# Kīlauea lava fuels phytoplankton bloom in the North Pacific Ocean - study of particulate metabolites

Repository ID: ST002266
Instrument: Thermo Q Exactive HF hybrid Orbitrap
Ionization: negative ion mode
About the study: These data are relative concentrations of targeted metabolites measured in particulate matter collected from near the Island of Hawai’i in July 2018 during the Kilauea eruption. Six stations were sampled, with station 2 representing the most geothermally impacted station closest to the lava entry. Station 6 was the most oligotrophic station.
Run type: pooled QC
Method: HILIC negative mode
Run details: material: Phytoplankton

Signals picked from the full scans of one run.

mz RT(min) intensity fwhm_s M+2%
60.869 19.50 4.3e5 9 -
114.935 19.59 4.4e5 14 -
60.983 19.63 5.2e5 4 -
107.035 19.65 7.7e5 5 -
83.024 19.68 7.9e5 5 -
145.051 19.68 3.5e5 10 -
68.013 19.68 3.4e5 11 -
91.029 19.68 3.2e5 5 -
61.001 19.74 3.5e5 6 -
114.935 19.77 3.4e5 6 -
102.988 19.79 1.0e6 135 -
60.869 19.79 3.4e5 6 -
60.983 19.80 6.1e5 17 -
107.035 19.85 7.9e5 4 -
60.869 19.85 3.6e5 6 -
114.935 19.89 4.0e5 9 -
60.869 19.97 4.0e5 13 -
107.035 20.03 7.5e5 4 -
94.979 20.11 1.5e6 29 -
61.115 20.12 4.0e5 28 -
61.001 20.15 5.4e5 6 -
114.935 20.22 3.8e5 8 -
123.901 20.25 6.2e5 86 -
107.035 20.28 1.1e6 5 -
83.024 20.28 8.9e5 4 -
60.983 20.28 6.9e5 34 -
145.051 20.28 5.2e5 5 -
68.013 20.28 4.7e5 5 -
91.029 20.28 4.3e5 5 -
132.056 20.28 4.2e5 5 -
148.051 20.28 4.2e5 5 -
92.024 20.28 3.6e5 4 -
136.051 20.28 3.3e5 6 -
131.035 20.28 3.2e5 5 -
102.988 20.29 1.0e6 37 -
114.935 20.29 3.7e5 6 -
61.001 20.40 7.3e5 63 -
60.984 20.46 5.1e5 6 -
114.935 20.51 3.5e5 11 -
61.115 20.54 4.6e5 29 -
75.993 20.58 1.2e6 168 -
114.935 20.72 4.1e5 9 -
60.983 20.74 6.0e5 10 -
94.980 20.75 1.4e6 36 -
160.979 20.75 3.7e5 188 -
133.984 20.83 6.3e5 128 -
60.983 20.92 7.0e5 11 -
114.935 20.95 4.1e5 8 -
102.988 21.00 1.1e6 23 -
74.993 21.01 8.5e6 392 -
90.970 21.01 4.0e6 387 -
148.961 21.03 1.0e6 363 -
107.035 21.04 7.8e5 11 -
132.056 21.04 3.6e5 19 -
102.988 21.07 9.2e5 12 -
60.983 21.09 6.6e5 7 -
137.940 21.10 8.3e5 39 -
134.981 21.10 7.4e5 125 -
61.001 21.15 6.6e5 8 -
114.935 21.15 4.0e5 13 -
135.944 21.20 2.1e6 30 -
107.035 21.21 4.2e5 5 -
60.983 21.24 5.8e5 8 -
60.869 21.26 4.4e5 8 -
61.115 21.26 4.4e5 35 -
114.935 21.26 3.8e5 7 -
107.035 21.27 4.8e5 6 -
102.988 21.29 1.0e6 7 -
102.988 21.43 1.1e6 9 -
60.869 21.43 3.5e5 8 -
62.996 21.49 4.3e6 150 -
60.008 21.49 1.2e6 7 -
114.935 21.50 3.7e5 12 -
83.024 21.53 1.9e7 3 -
68.013 21.53 1.3e7 4 -
107.035 21.53 1.1e7 4 -
65.013 21.53 9.3e6 4 -
66.009 21.53 8.2e6 4 -
122.035 21.53 7.5e6 5 -
91.029 21.53 6.6e6 3 -
92.024 21.53 5.7e6 3 -
93.008 21.53 5.2e6 3 -
134.035 21.53 5.0e6 4 -
90.009 21.53 4.8e6 5 -
107.024 21.53 4.5e6 5 -
98.024 21.53 4.3e6 3 -
136.051 21.53 4.1e6 4 -
148.051 21.53 4.0e6 4 -
82.029 21.53 3.9e6 3 -
131.035 21.53 3.7e6 4 -
145.051 21.53 3.6e6 4 -
119.024 21.53 2.9e6 3 -
132.056 21.53 2.9e6 4 -
111.019 21.53 2.8e6 5 -
105.045 21.53 2.7e6 4 -
163.062 21.53 2.4e6 4 -
86.024 21.53 2.4e6 4 -
121.051 21.53 2.3e6 4 -
120.056 21.53 2.2e6 4 -
81.045 21.53 2.2e6 6 -
123.055 21.53 2.0e6 7 -
175.062 21.53 1.8e6 4 -
133.051 21.53 1.8e6 7 -
157.051 21.53 1.3e6 5 -
162.067 21.53 1.3e6 7 -
189.078 21.53 1.2e6 7 -
111.055 21.53 1.2e6 7 -
159.067 21.53 1.2e6 5 -
121.027 21.53 5.0e5 4 -
